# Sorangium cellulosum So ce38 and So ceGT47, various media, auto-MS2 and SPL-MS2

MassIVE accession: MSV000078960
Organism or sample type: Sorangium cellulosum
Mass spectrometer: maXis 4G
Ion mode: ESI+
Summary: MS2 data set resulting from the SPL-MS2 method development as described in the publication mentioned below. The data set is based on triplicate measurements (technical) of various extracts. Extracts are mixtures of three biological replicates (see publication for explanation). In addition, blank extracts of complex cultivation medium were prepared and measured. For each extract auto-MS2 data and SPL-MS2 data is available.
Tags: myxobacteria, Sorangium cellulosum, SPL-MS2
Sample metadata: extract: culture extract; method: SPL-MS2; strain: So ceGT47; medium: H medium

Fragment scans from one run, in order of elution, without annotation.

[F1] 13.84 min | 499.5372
large [above 15% of base peak]: 367.258 / 368.262 / 397.273 / 429.223 / 437.304 / 455.314 / 481.290 / 482.294

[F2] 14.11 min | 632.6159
large [above 15% of base peak]: 250.126 / 251.129 / 266.121 / 268.135 / 278.121 / 354.188 / 372.199 / 430.203 / 460.213 / 560.318 / 578.328 / 579.332 / 596.339 / 597.344
small [below 15%]: 189.127 / 207.139 / 267.128 / 269.137 / 296.132 / 358.183 / 373.202 / 384.197 / 388.195 / 396.200 / 400.194 / 402.207 / 418.200 / 424.185 / 442.204 / 443.204 / 461.217 / 495.473 / 542.310 / 580.328 / 598.342 / 614.347

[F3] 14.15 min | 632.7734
large [above 15% of base peak]: 250.126 / 251.129 / 278.120 / 354.188 / 372.197 / 460.213 / 560.317 / 578.328 / 579.332 / 596.339 / 597.341
small [below 15%]: 189.127 / 266.121 / 267.126 / 268.137 / 296.131 / 332.166 / 355.188 / 373.202 / 382.182 / 388.192 / 390.208 / 400.194 / 402.209 / 412.193 / 424.197 / 430.203 / 442.203 / 443.207 / 454.241 / 461.217 / 495.475 / 542.305 / 561.322 / 598.339 / 614.349

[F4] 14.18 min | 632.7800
large [above 15% of base peak]: 250.126 / 251.129 / 268.135 / 278.120 / 354.188 / 372.197 / 400.195 / 560.316 / 578.328 / 579.330 / 596.338 / 597.342
small [below 15%]: 222.096 / 248.109 / 252.125 / 266.120 / 267.127 / 279.123 / 296.131 / 355.191 / 370.183 / 373.202 / 384.196 / 402.210 / 424.192 / 430.204 / 442.204 / 454.239 / 460.215 / 461.217 / 495.479 / 542.305 / 561.322 / 580.333 / 598.339 / 614.352

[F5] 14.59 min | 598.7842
large [above 15% of base peak]: 250.126 / 251.129 / 268.137 / 278.121 / 426.208 / 444.219 / 445.222 / 580.344 / 581.348
small [below 15%]: 165.128 / 267.128 / 296.128 / 355.190 / 372.199 / 408.201 / 427.211 / 428.220 / 442.205 / 446.208 / 544.317 / 562.335 / 563.335

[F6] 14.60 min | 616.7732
large [above 15% of base peak]: 250.126 / 251.130 / 268.136 / 278.121 / 426.209 / 444.220 / 445.222 / 580.343 / 598.355 / 599.357
small [below 15%]: 266.121 / 267.126 / 269.139 / 296.131 / 320.131 / 354.189 / 358.183 / 372.199 / 398.214 / 408.199 / 427.212 / 446.221 / 544.322 / 562.334 / 563.336 / 581.346 / 600.359

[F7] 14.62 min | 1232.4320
large [above 15% of base peak]: 444.218 / 580.344 / 598.355 / 599.358
small [below 15%]: 462.230 / 581.346 / 600.358 / 601.356 / 616.366

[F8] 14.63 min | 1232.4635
large [above 15% of base peak]: 580.344 / 598.355 / 599.358
small [below 15%]: 444.219 / 445.222 / 462.230 / 581.350 / 600.356 / 601.358 / 616.365

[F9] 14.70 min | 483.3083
large [above 15% of base peak]: 387.213 / 388.217 / 483.307
small [below 15%]: 275.129 / 313.274 / 421.305 / 465.295

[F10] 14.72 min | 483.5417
large [above 15% of base peak]: 387.213 / 388.216 / 443.316 / 461.327
small [below 15%]: 313.275 / 326.216 / 389.222 / 409.226 / 421.308 / 444.318 / 462.328

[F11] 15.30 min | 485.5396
large [above 15% of base peak]: 423.321 / 424.325 / 445.332 / 463.339 / 464.344 / 467.308

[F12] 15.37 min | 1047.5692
large [above 15% of base peak]: 939.469 / 940.471 / 1047.564
small [below 15%]: 533.497 / 559.508 / 637.498 / 700.528 / 715.533 / 871.473 / 941.470 / 989.558 / 990.562 / 1007.571 / 1008.590 / 1029.548

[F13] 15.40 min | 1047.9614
large [above 15% of base peak]: 533.490 / 534.490 / 939.468 / 940.472 / 941.474 / 1029.551
small [below 15%]: 573.259 / 893.458 / 942.475 / 1030.566

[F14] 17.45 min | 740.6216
large [above 15% of base peak]: 381.297 / 382.300 / 600.534 / 601.536
small [below 15%]: 285.258 / 358.307 / 359.315 / 376.320 / 564.513 / 582.524 / 583.529 / 637.547 / 660.528

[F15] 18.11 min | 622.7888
large [above 15% of base peak]: 255.268 / 256.272 / 269.284 / 270.288 / 271.264 / 285.279 / 369.239 / 579.474 / 580.477
small [below 15%]: 197.225 / 253.253 / 272.267 / 286.283 / 351.228 / 365.243 / 366.243 / 370.238 / 383.254 / 481.497 / 482.499 / 581.474

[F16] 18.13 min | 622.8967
large [above 15% of base peak]: 255.268 / 256.272 / 269.284 / 271.264 / 285.279 / 369.239 / 481.496 / 579.473 / 580.477
small [below 15%]: 180.043 / 197.228 / 211.241 / 227.236 / 241.255 / 253.255 / 270.288 / 272.267 / 286.283 / 351.229 / 365.247 / 370.241 / 383.254 / 384.253 / 482.495 / 581.480

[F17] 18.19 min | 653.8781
large [above 15% of base peak]: 365.316 / 366.300 / 383.327 / 384.330 / 385.341 / 401.335 / 509.493 / 510.493 / 622.515
small [below 15%]: 159.075 / 233.227 / 319.313 / 322.311 / 347.305 / 348.308 / 367.303 / 386.345 / 391.285 / 402.339 / 623.516 / 635.572 / 636.572

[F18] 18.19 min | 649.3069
large [above 15% of base peak]: 251.238 / 268.264 / 269.285 / 347.303 / 365.315 / 366.300 / 383.326 / 385.339 / 401.335 / 509.491 / 510.496 / 605.486
small [below 15%]: 233.230 / 263.269 / 279.267 / 285.279 / 511.500 / 606.489 / 635.569

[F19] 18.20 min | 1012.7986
large [above 15% of base peak]: 255.268 / 269.284 / 579.475 / 580.477 / 622.515 / 623.519
small [below 15%]: 241.252 / 256.272 / 271.266 / 285.278 / 369.238 / 383.255 / 481.497 / 581.478 / 624.521 / 653.577 / 654.584

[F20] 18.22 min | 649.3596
large [above 15% of base peak]: 269.283 / 365.315 / 366.301 / 383.326 / 385.341 / 391.284 / 401.336 / 509.490 / 510.495 / 605.490 / 606.496 / 622.518 / 623.516
small [below 15%]: 233.227 / 251.240 / 261.257 / 268.266 / 279.269 / 285.280 / 320.293 / 347.304 / 383.258 / 384.333 / 507.472 / 511.499 / 607.490 / 624.524 / 634.507 / 635.569

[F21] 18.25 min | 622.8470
large [above 15% of base peak]: 255.268 / 256.272 / 269.284 / 270.287 / 271.263 / 285.279 / 369.240 / 481.497 / 579.473 / 580.474
small [below 15%]: 180.043 / 197.227 / 211.242 / 227.238 / 241.254 / 271.289 / 272.267 / 286.281 / 365.243 / 370.240 / 383.255 / 482.498 / 581.478 / 582.481

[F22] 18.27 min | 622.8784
large [above 15% of base peak]: 255.268 / 269.284 / 271.263 / 285.278 / 369.239 / 579.473 / 580.475
small [below 15%]: 155.011 / 173.022 / 180.041 / 197.226 / 211.242 / 227.238 / 241.253 / 256.271 / 270.287 / 272.264 / 289.270 / 351.226 / 365.245 / 366.248 / 370.243 / 383.256 / 481.495 / 482.500 / 581.479

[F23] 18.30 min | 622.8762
large [above 15% of base peak]: 255.268 / 256.271 / 269.284 / 270.287 / 271.263 / 285.278 / 369.239 / 481.496 / 579.473 / 580.477
small [below 15%]: 197.227 / 213.224 / 227.238 / 241.255 / 257.275 / 271.291 / 272.266 / 286.281 / 351.228 / 365.245 / 366.251 / 370.243 / 383.254 / 482.499 / 581.480

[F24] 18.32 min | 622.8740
large [above 15% of base peak]: 255.268 / 256.271 / 269.283 / 270.287 / 271.263 / 285.279 / 369.239 / 481.496 / 579.473 / 580.478
small [below 15%]: 180.043 / 197.228 / 211.242 / 227.237 / 241.252 / 271.290 / 272.265 / 286.280 / 365.243 / 370.244 / 383.256 / 482.499 / 483.505 / 581.481

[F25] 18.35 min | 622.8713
large [above 15% of base peak]: 255.269 / 256.272 / 269.285 / 270.289 / 271.263 / 285.279 / 369.240 / 579.474 / 580.475
small [below 15%]: 173.023 / 180.042 / 197.227 / 227.237 / 241.254 / 253.252 / 271.289 / 272.266 / 286.282 / 338.342 / 365.243 / 366.246 / 370.243 / 383.253 / 481.494 / 482.500 / 581.480

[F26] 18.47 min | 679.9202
large [above 15% of base peak]: 277.252 / 373.322 / 385.340 / 391.331 / 392.316 / 409.342 / 410.343 / 427.353 / 535.504 / 536.510 / 622.516 / 623.515 / 648.528
small [below 15%]: 259.242 / 278.255 / 386.346 / 624.512 / 649.532 / 661.527 / 661.589

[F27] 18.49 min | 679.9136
large [above 15% of base peak]: 277.253 / 385.341 / 391.331 / 392.317 / 409.341 / 410.346 / 427.352 / 535.506 / 536.510 / 622.516 / 623.520 / 661.587
small [below 15%]: 428.359 / 537.516 / 660.524 / 662.585

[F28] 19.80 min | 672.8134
large [above 15% of base peak]: 531.476 / 532.478
small [below 15%]: 278.247 / 279.267 / 533.488 / 534.487 / 631.500 / 636.532 / 637.531

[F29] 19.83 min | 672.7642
large [above 15% of base peak]: 531.476 / 532.480
small [below 15%]: 261.249 / 278.247 / 395.257 / 533.487 / 535.503 / 636.533 / 637.533

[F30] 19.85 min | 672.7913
large [above 15% of base peak]: 531.477 / 532.479
small [below 15%]: 278.248 / 279.268 / 395.253 / 533.484 / 622.515 / 636.525 / 637.534

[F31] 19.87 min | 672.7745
large [above 15% of base peak]: 531.475 / 532.480 / 533.484
small [below 15%]: 278.250 / 306.275 / 534.487 / 636.530

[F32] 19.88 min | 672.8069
large [above 15% of base peak]: 531.476 / 532.480 / 533.481
small [below 15%]: 235.207 / 278.247 / 279.268 / 383.252 / 395.258 / 534.494 / 636.530

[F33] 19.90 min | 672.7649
large [above 15% of base peak]: 531.475 / 532.478 / 533.486 / 636.529
small [below 15%]: 278.250 / 395.258 / 637.536

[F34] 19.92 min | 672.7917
large [above 15% of base peak]: 531.476 / 532.478
small [below 15%]: 278.247 / 279.268 / 395.251 / 533.488 / 534.496 / 608.561 / 622.520 / 636.531 / 637.533
